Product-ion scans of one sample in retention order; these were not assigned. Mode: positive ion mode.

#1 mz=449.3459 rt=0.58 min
(449.3512, 999); (376.2604, 575); (393.0888, 369); (74.0990, 218); (195.0337, 130); (144.1037, 64); (297.1428, 46); (254.9654, 42)

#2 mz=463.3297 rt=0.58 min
(376.2611, 999); (463.3273, 808); (444.9988, 192); (445.3262, 192); (195.0374, 127); (384.9630, 89); (275.1826, 75); (88.0745, 43)

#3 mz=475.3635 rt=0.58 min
(475.3667, 999); (376.2607, 572); (415.2108, 284); (100.1125, 67); (195.0398, 40); (256.9648, 39); (376.2818, 39); (414.2076, 33)
(289.1811, 28); (219.1128, 18); (195.0600, 17); (307.2071, 14); (59.0636, 13); (209.1263, 12)

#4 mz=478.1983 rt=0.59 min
(478.1941, 999); (460.1861, 381); (450.2025, 225); (297.1148, 73); (271.1190, 70); (432.1897, 44); (436.9579, 22); (418.2006, 22)

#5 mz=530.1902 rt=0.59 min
(530.1955, 999); (341.1133, 496); (295.1049, 110); (342.0988, 85); (512.1892, 78); (190.0888, 42); (471.1590, 38); (189.1037, 36)
(314.1020, 23); (528.5444, 20); (489.1113, 19); (409.1360, 18); (409.1560, 18); (296.0920, 15)

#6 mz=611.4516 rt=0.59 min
(611.4541, 999); (376.2598, 694); (219.1736, 397); (356.0578, 68); (609.5245, 66); (203.1393, 51); (551.1349, 42); (555.0878, 32)
(423.0029, 28); (195.0382, 25); (195.0328, 13); (476.1809, 10)

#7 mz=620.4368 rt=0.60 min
(620.4359, 999); (245.1872, 721); (576.2172, 341); (426.1765, 165); (245.1599, 139); (437.9581, 112); (333.0504, 97); (398.2373, 35)
(142.1251, 21)

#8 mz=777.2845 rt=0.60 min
(583.2563, 999); (777.2827, 179); (398.2433, 154); (297.1243, 48); (299.1473, 17); (581.3851, 12)

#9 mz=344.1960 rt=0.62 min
(59.0641, 999); (286.1444, 602); (327.0771, 429); (344.1942, 421); (85.0298, 398); (285.2036, 289); (201.0529, 137); (183.1762, 85)
(300.0247, 82); (115.0547, 82); (327.0140, 61); (98.9874, 54); (198.9705, 50); (60.0832, 49)

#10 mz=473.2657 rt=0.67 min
(473.2669, 999); (59.0641, 256); (195.0382, 152); (279.0934, 103); (413.0984, 43); (237.0855, 33); (412.9692, 33); (236.9411, 30)
(390.9673, 28); (116.9688, 20); (266.9521, 15); (328.0865, 13); (413.0701, 11); (432.1897, 7)

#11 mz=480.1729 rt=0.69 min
(195.0363, 999); (480.1744, 229); (286.1431, 187); (116.9689, 178); (463.1682, 142); (407.1043, 101); (463.3442, 83); (445.3280, 60)
(443.9787, 57); (383.9713, 49); (201.0543, 48); (427.3222, 33); (398.2390, 32); (287.1394, 31)

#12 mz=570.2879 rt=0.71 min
(195.0359, 999); (570.2895, 739); (116.9683, 151); (134.9784, 24); (376.2607, 19); (568.4969, 17); (152.9901, 14)

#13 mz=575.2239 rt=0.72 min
(558.2041, 999); (502.1390, 846); (575.2223, 213); (446.0759, 172); (474.1190, 60); (502.1736, 49); (195.0408, 42); (370.0364, 34)
(418.0392, 20); (474.1333, 19); (560.2597, 14); (514.9700, 13); (400.0284, 12); (377.0964, 11)

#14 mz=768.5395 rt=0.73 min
(376.2607, 999); (393.2872, 584); (768.5433, 176); (751.5073, 80); (375.0719, 12); (376.1629, 11); (392.0494, 11)

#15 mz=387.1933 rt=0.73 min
(331.1309, 999); (387.1941, 821); (175.0149, 410); (275.0688, 100); (231.0778, 63); (227.0465, 28); (195.0354, 27); (330.1064, 25)
(83.0515, 25); (330.0725, 17); (71.0524, 15); (327.0832, 14); (314.1193, 12); (193.0184, 12)

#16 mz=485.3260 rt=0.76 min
(485.3301, 999); (425.1410, 170); (325.0887, 163); (291.1911, 88); (467.2953, 69); (383.9678, 62); (217.0190, 35); (467.1428, 34)
(425.0500, 33); (269.0236, 26); (195.0354, 22); (425.1910, 16); (407.1176, 16)

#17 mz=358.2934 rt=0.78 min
(358.2967, 999); (256.9655, 727); (305.2473, 159); (341.0937, 149); (85.0305, 147); (323.2578, 141); (279.2300, 48); (341.2382, 47)
(299.2214, 39); (274.9752, 37); (98.9767, 29); (295.2660, 29); (341.1199, 29); (297.9933, 25)

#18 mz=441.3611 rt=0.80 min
(405.3326, 999); (387.3235, 715); (195.0387, 171); (406.3781, 165); (256.9658, 131); (400.1843, 123); (175.1488, 108); (165.0994, 79)
(423.3513, 74); (281.2597, 69); (441.3560, 43); (214.9503, 30)

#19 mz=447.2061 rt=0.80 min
(447.2058, 999); (297.1274, 141); (165.0303, 123); (353.1869, 112); (391.1409, 104); (429.3282, 81); (195.0351, 63); (405.9496, 58)
(241.0629, 44); (253.0890, 33); (331.1402, 30); (387.1943, 29); (389.0626, 28); (429.0142, 23)

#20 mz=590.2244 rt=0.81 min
(590.2269, 999); (369.1813, 135); (534.1543, 134); (534.1741, 132); (313.1207, 123); (488.1216, 72); (396.0735, 49); (181.0256, 45)
(395.0695, 44); (544.1863, 42); (201.0433, 40); (530.0657, 25); (313.1362, 20); (530.1647, 19)

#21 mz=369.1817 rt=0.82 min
(313.1194, 999); (369.1783, 554); (83.0535, 243); (257.0580, 205); (175.0164, 150); (313.1431, 122); (55.0581, 32); (175.1218, 19)
(93.0713, 14)

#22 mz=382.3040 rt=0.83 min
(382.2985, 999); (329.2507, 493); (347.2580, 359); (253.2164, 216); (347.2763, 211); (161.0985, 172); (319.2704, 162); (147.0430, 137)
(196.0355, 127); (147.0909, 110); (221.1536, 101); (217.1193, 100); (195.0363, 95); (189.1629, 93)

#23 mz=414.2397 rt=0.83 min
(414.2378, 999); (369.1749, 198); (313.1261, 73); (294.0024, 71); (83.0532, 37)

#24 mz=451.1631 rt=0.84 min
(451.1672, 999); (331.1320, 333); (395.1032, 231); (387.1902, 227); (377.0953, 120); (390.9744, 105); (175.0114, 97); (275.0669, 88)
(147.0194, 86); (433.1535, 73); (165.0312, 45); (117.0143, 29); (433.1694, 18); (227.0451, 13)

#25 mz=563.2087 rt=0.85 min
(195.0346, 999); (116.9702, 209); (369.0225, 124); (59.0640, 50)

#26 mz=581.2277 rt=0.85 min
(195.0356, 999); (295.1090, 864); (253.0974, 727); (297.1235, 582); (537.2574, 559); (463.2169, 441); (522.2279, 358); (116.9677, 296)
(286.1356, 163); (225.1042, 140); (371.0495, 139); (563.2459, 115); (456.0188, 52)

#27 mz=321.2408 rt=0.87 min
(321.2370, 999); (303.2232, 201); (199.1672, 163); (218.0709, 114); (147.1146, 93); (137.0998, 45); (127.0839, 43)

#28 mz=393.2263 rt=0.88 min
(376.2600, 999); (149.0231, 145); (337.0282, 72); (302.1844, 70); (314.9756, 43); (149.0405, 40); (375.2466, 31); (83.0515, 29)
(293.1838, 28); (292.2033, 21); (232.9861, 19); (309.2017, 14); (57.0769, 12)

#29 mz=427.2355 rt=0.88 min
(427.2334, 999); (232.9890, 469); (59.0780, 101); (59.0617, 34)

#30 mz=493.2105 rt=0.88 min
(451.1656, 999); (493.2148, 685); (395.1026, 668); (331.1351, 366); (433.1604, 236); (377.0848, 182); (387.1984, 144); (369.1805, 140)
(175.0128, 83); (377.1085, 61); (165.0325, 60); (147.0154, 51); (369.2076, 40); (331.1081, 38)

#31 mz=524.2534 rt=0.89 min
(451.1648, 999); (395.1006, 181); (331.1298, 156); (433.1566, 105); (377.0919, 99); (387.1911, 97); (524.2598, 63); (507.2294, 41)
(175.0148, 23); (275.0664, 20); (339.0444, 18); (117.0107, 13); (147.0222, 11); (369.1810, 10)

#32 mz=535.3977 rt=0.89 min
(535.3996, 999); (517.3873, 440); (475.2771, 266); (499.3727, 205); (481.3431, 179); (331.1389, 148); (195.0338, 128); (395.1018, 121)
(116.9676, 44); (104.1159, 42)

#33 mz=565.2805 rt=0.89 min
(371.0547, 999); (195.0358, 285); (565.2789, 214); (329.0096, 147); (310.9995, 82); (116.9688, 66); (509.2167, 60); (268.9469, 27)
(59.0675, 26); (159.0142, 20); (353.0429, 19)

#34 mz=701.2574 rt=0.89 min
(701.2608, 999); (195.0359, 581); (645.1972, 120); (451.1689, 88); (116.9688, 81); (134.9793, 16); (395.1081, 16); (645.1590, 15)
(152.9903, 8)

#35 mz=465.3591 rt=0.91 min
(447.3464, 999); (405.1577, 951); (349.0988, 908); (293.0328, 611); (429.3388, 585); (59.0674, 253); (315.2309, 244); (195.0328, 230)
(411.3356, 223); (385.3073, 162); (163.1116, 35)

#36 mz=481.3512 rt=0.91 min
(425.1129, 999); (481.3522, 618); (313.1167, 309); (195.0401, 297); (369.1837, 246); (339.2545, 140); (439.1896, 95); (227.0491, 69)
(425.1478, 63); (299.1288, 52); (113.0011, 48); (175.0143, 40); (83.0484, 35); (369.0516, 29)

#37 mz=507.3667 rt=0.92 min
(507.3647, 999); (451.1652, 456); (395.1052, 169); (331.1315, 155); (339.2463, 104); (387.1921, 78); (195.0344, 76); (449.7364, 60)
(433.1458, 47); (275.0670, 41); (337.2404, 37); (448.1911, 30); (165.0323, 29); (335.2586, 26)

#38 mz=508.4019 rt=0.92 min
(473.3631, 999); (452.1682, 977); (195.0388, 532); (491.3712, 458); (339.2426, 396); (455.3461, 388); (437.3351, 363); (396.1087, 329)
(340.2569, 229); (331.1325, 226); (378.0964, 193); (393.0861, 148); (388.1944, 147); (449.1423, 140)

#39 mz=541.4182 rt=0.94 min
(481.1740, 999); (425.1188, 736); (481.2852, 309); (481.1978, 247); (195.0333, 236); (523.3178, 193); (481.3164, 185); (197.0340, 158)
(541.4187, 131); (523.3710, 129); (195.0451, 39)

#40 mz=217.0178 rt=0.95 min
(217.0158, 999); (98.9797, 327); (54.9874, 36)

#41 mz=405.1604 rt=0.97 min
(349.0966, 999); (195.0347, 641); (405.1575, 598); (293.0323, 372); (175.0144, 363); (116.9700, 188); (211.0279, 81); (119.0355, 61)
(119.0286, 41)

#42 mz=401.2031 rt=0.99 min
(59.0659, 999); (341.0980, 960); (59.0754, 899); (195.0332, 726); (289.0669, 221)

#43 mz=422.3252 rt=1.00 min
(422.3290, 999); (405.1598, 556); (349.0991, 547); (293.0331, 141); (175.0168, 79); (85.0285, 62); (369.2753, 45); (381.2396, 34)
(293.0498, 30); (196.0343, 24); (67.0575, 19); (57.0791, 18); (227.0501, 18); (149.1319, 14)

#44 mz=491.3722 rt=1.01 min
(491.3712, 999); (432.2209, 282); (473.3612, 182); (455.3549, 151); (327.2384, 93); (455.3782, 55); (431.1754, 54); (195.0338, 45)
(413.3452, 26); (227.1830, 19); (195.0559, 18)

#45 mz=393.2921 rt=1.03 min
(376.2601, 999); (149.0232, 269); (393.2928, 222); (375.2888, 109); (292.2016, 77); (357.2777, 75); (311.1929, 70); (376.2949, 66)
(352.0272, 42); (275.1666, 37); (352.0550, 32); (293.1771, 29); (261.1514, 27); (219.1785, 25)

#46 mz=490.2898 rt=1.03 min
(490.2875, 999); (431.2190, 693); (104.1084, 181); (431.1967, 56); (285.2399, 23); (194.1054, 19)

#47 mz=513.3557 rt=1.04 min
(513.3559, 999); (513.1882, 243); (513.2968, 139); (513.3309, 35)

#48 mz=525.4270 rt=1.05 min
(393.1764, 999); (465.2885, 502); (59.0652, 497); (452.1712, 495); (507.3093, 436); (507.3506, 436); (507.3760, 436); (116.9687, 322)
(331.2421, 212); (450.7693, 165); (396.1118, 77)

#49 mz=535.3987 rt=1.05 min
(535.3980, 999); (195.0340, 149); (499.3911, 148); (407.2816, 122); (517.3971, 111); (475.3669, 100); (481.3670, 97); (414.9584, 75)
(517.3604, 63); (256.9610, 59); (499.3679, 53); (517.3823, 48); (403.3641, 44); (389.2775, 44)

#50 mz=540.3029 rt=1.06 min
(540.3065, 999); (481.2314, 423); (481.2702, 36); (271.0851, 27); (146.9808, 20); (104.1030, 19); (104.1128, 17); (195.0361, 8)
(135.0790, 6)

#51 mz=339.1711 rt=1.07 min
(256.9649, 999); (227.0441, 539); (283.1077, 387); (219.0286, 261); (98.9763, 131); (158.9999, 125); (279.0116, 110); (214.9544, 97)
(321.1225, 79); (274.9740, 73); (127.0577, 50)

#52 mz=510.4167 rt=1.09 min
(475.3760, 999); (457.3645, 571); (493.3900, 355); (492.3562, 299); (439.3621, 282); (429.3729, 269); (317.2490, 150); (447.3450, 107)
(147.1215, 102); (199.1473, 71); (343.2793, 62); (475.4043, 55); (359.2802, 32)

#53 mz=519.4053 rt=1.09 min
(184.0726, 999); (519.4035, 573); (501.3193, 357); (185.0753, 278); (459.1768, 210); (104.1096, 123); (393.0905, 109); (125.0033, 107)
(86.0945, 102); (501.4088, 82); (459.2711, 79); (105.1125, 67); (166.0659, 63); (195.0387, 60)

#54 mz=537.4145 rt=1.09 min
(479.2045, 999); (519.4019, 395); (537.4179, 380); (501.3899, 311); (483.3938, 278); (478.2036, 276); (477.2863, 165); (195.0371, 141)
(405.3184, 102); (379.3071, 98); (184.0692, 69); (245.1905, 40)

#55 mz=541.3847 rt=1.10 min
(541.3842, 999); (482.2376, 287); (336.2667, 178); (481.2407, 122); (481.1696, 91); (481.1835, 91); (290.1831, 71); (104.1069, 21)

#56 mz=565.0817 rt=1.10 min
(371.0539, 999); (195.0354, 280); (329.0076, 181); (565.0775, 83); (268.9508, 61); (311.0031, 51); (116.9673, 48); (295.0069, 29)
(192.9055, 24); (369.8786, 13); (353.0409, 13); (286.9602, 12)

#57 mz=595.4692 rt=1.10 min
(401.1951, 999); (595.4679, 437); (535.2573, 113); (553.3457, 77); (539.0939, 76); (223.0495, 73); (185.1305, 66); (104.1071, 50)
(195.0371, 45); (59.0751, 38); (59.0670, 19)

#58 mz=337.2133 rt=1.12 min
(59.0621, 999); (194.0995, 346); (154.9349, 309); (59.0740, 254); (84.0836, 228); (216.9465, 122); (143.1155, 99); (109.0387, 86)

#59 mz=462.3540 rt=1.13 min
(462.3572, 999); (383.9680, 967); (445.3311, 552); (195.0338, 527); (445.1322, 490); (344.1715, 377); (196.0471, 325); (253.9750, 278)
(421.0913, 238); (163.1458, 223); (346.0368, 216); (221.1564, 173); (116.9708, 126)

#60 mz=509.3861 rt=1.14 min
(509.3927, 999); (491.3752, 210); (195.0322, 66); (195.0519, 66)

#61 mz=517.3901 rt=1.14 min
(458.2350, 999); (517.3880, 496); (457.2331, 205); (414.1971, 148); (499.3906, 135); (312.2674, 129); (195.0332, 127); (515.6737, 110)
(499.3181, 108); (146.9812, 96); (104.1082, 74); (105.1145, 25)

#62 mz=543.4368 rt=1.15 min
(484.2560, 999); (338.2717, 342); (184.0701, 214); (483.2897, 157); (146.9810, 113); (337.2658, 105); (483.2990, 94); (184.0919, 87)
(124.9960, 64); (185.0706, 58); (261.1114, 46); (59.0630, 33); (483.2432, 31); (104.1060, 29)

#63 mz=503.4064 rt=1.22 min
(503.4072, 999); (362.2775, 485); (485.4086, 308); (447.1721, 299); (467.3833, 196); (195.0376, 144); (486.3788, 115); (441.3086, 110)
(357.2763, 99); (362.2947, 93); (450.3559, 89); (383.9752, 82); (335.2276, 77); (501.6583, 70)

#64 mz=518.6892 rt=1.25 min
(184.0740, 999); (459.2285, 789); (483.3130, 674); (482.3784, 404); (501.3944, 275); (446.3607, 130)

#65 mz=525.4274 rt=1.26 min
(298.0378, 999); (221.1552, 287); (59.0682, 148)

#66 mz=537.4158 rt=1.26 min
(537.4131, 999); (519.4074, 844); (479.2012, 297); (501.3994, 243); (502.3962, 202); (195.0350, 189); (365.2565, 104); (345.2802, 101)
(281.0526, 91); (319.2646, 65); (302.2596, 63); (104.1095, 55); (95.0961, 53); (477.3046, 39)

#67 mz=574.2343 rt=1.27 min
(574.2373, 999); (368.0654, 422); (204.0415, 276); (176.0116, 263); (135.0196, 51); (83.0550, 30); (323.1681, 29); (322.1115, 29)
(304.0870, 28)

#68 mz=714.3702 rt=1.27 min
(520.3395, 999); (714.3672, 134); (184.0733, 117); (502.3347, 61); (104.1082, 15)

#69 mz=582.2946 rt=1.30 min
(582.2935, 999); (523.2263, 270); (526.2629, 128); (343.1986, 54); (104.1047, 33); (162.9513, 22); (86.1017, 16); (184.0721, 8)

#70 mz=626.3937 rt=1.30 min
(568.3411, 999); (550.3389, 361); (544.3368, 314); (626.3962, 205); (104.1085, 146); (542.3177, 101); (184.0723, 101); (463.2205, 83)
(566.3214, 69); (195.0367, 67); (574.7294, 46); (568.3731, 46); (86.0964, 27); (523.1636, 22)

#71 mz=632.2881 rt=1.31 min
(632.2930, 999); (59.0651, 102); (574.2331, 82)

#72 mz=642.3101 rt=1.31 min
(642.3094, 999); (582.2789, 198); (343.1944, 172); (582.3022, 97); (526.2562, 92); (463.1886, 65); (526.2769, 52); (523.2297, 46)
(104.1075, 43); (343.2101, 37); (539.1978, 35); (162.9492, 10)

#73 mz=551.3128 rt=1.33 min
(551.3199, 999); (104.1069, 128); (343.2013, 126); (479.1877, 103); (184.0741, 92); (502.3280, 87); (526.3223, 45); (492.2738, 43)
(104.1247, 40); (181.0247, 39); (355.2399, 37); (521.7933, 22)

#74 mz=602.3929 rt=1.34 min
(544.3386, 999); (184.0740, 139); (526.3325, 80); (104.1079, 72); (602.3923, 61); (542.3348, 34); (486.2852, 20); (483.2795, 20)
(481.1948, 16)

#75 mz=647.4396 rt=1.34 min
(647.4447, 999); (587.2940, 423); (104.1093, 223); (550.2977, 169); (455.2010, 134); (630.2833, 101); (586.1926, 87); (558.2815, 85)
(443.1797, 76); (319.1970, 32); (629.2986, 23)

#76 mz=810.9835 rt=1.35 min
(810.9802, 999); (551.3132, 106); (104.1067, 44); (808.3924, 25); (502.2562, 20); (521.7746, 17); (184.0722, 12); (520.3372, 10)

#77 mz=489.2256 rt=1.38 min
(489.2316, 999); (59.0643, 540); (195.0332, 168); (429.0153, 125); (211.0524, 58); (427.0133, 41)

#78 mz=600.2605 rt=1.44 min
(600.2638, 999); (59.0646, 197); (540.2438, 111); (479.1908, 70); (559.1661, 39); (483.2583, 22); (479.2138, 15); (539.1622, 14)
(232.9764, 12); (104.1089, 9)

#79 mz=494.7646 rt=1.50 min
(416.3638, 999); (458.3744, 699); (440.3557, 685); (184.0808, 369); (91.0565, 104)

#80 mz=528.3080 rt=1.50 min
(528.3059, 999); (510.3079, 586); (387.2867, 294); (313.2583, 282); (427.0119, 82); (131.0906, 69); (148.1250, 24)

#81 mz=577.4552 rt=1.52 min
(559.3721, 999); (577.4569, 426); (517.3582, 339); (541.3536, 265); (559.4730, 233); (279.1266, 186); (519.3247, 156); (431.3196, 152)
(456.1895, 151); (495.3741, 141); (59.0632, 131); (559.4099, 90); (429.2974, 79); (517.1749, 69)

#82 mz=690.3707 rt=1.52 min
(496.3415, 999); (184.0734, 272); (690.3744, 165); (478.3315, 42); (496.7902, 10)

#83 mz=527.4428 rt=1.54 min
(510.3277, 999); (426.1595, 596); (527.4413, 592); (184.0744, 492); (104.1090, 294); (59.0677, 245); (508.3425, 208); (496.3333, 205)
(468.2676, 199); (525.7073, 169); (507.3325, 166); (86.0980, 137); (502.2749, 124); (486.2997, 122)

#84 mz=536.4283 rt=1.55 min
(501.3960, 999); (478.1964, 660); (477.2226, 659); (519.4048, 485); (536.4347, 294); (483.3762, 223); (104.1083, 210); (281.0533, 179)
(526.2961, 174); (518.3235, 173); (480.2635, 167); (465.3965, 164); (105.1100, 164); (460.1907, 163)

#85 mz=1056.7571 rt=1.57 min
(518.3219, 999); (1056.7471, 522); (459.2487, 102); (1013.6570, 98); (1036.6350, 21); (496.3337, 20); (534.2965, 13); (1053.3440, 12)
(104.1081, 12); (519.3312, 12)

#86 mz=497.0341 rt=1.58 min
(184.0736, 999); (478.3306, 447); (104.1082, 245); (125.0001, 100); (479.3369, 98); (313.2758, 72); (86.0987, 67); (494.7739, 62)
(258.1093, 36); (185.0773, 36); (60.0843, 25); (166.0619, 23); (419.2572, 20); (105.1115, 16)

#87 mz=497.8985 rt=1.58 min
(184.0737, 999); (479.3358, 500); (185.0769, 297); (104.1077, 205); (125.0008, 116); (105.1113, 59); (86.0976, 59); (314.2787, 50)
(166.0630, 29); (313.2734, 25); (420.2636, 23); (186.0772, 19); (60.0839, 19); (87.1006, 19)

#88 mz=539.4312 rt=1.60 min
(521.4200, 999); (503.4081, 346); (539.4306, 300); (391.3593, 171); (504.4042, 169); (485.3977, 118); (467.3914, 88); (223.1751, 70)
(522.4212, 63); (379.2866, 61); (405.3840, 60); (361.2748, 60); (465.2749, 49); (343.2667, 48)

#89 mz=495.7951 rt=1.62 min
(184.0727, 999); (478.3284, 764); (313.2690, 154); (258.1100, 77); (441.3732, 72); (477.4016, 60); (124.9987, 57); (419.2559, 56)

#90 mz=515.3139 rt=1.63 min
(515.3166, 999); (478.3296, 191); (104.1074, 140); (313.2736, 86); (431.1899, 66); (485.7799, 60); (478.2657, 44); (162.9470, 35)
(86.0981, 34); (475.2124, 32); (419.1848, 32); (419.2564, 28); (513.6831, 23); (260.9227, 17)

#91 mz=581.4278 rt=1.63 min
(581.4224, 999); (184.0736, 409); (523.3621, 365); (86.0971, 335); (521.3185, 169); (86.1114, 144); (579.5811, 107); (132.0481, 102)
(521.3298, 101); (81.0765, 27); (295.1060, 25); (185.0818, 20)

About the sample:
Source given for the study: Homo sapiens/Rattus norvegicus
Method: QTOF positive mode
Study: Metabolomics Workbench ST000661 - GNPS - CHOICE clinical weight loss study
Keywords: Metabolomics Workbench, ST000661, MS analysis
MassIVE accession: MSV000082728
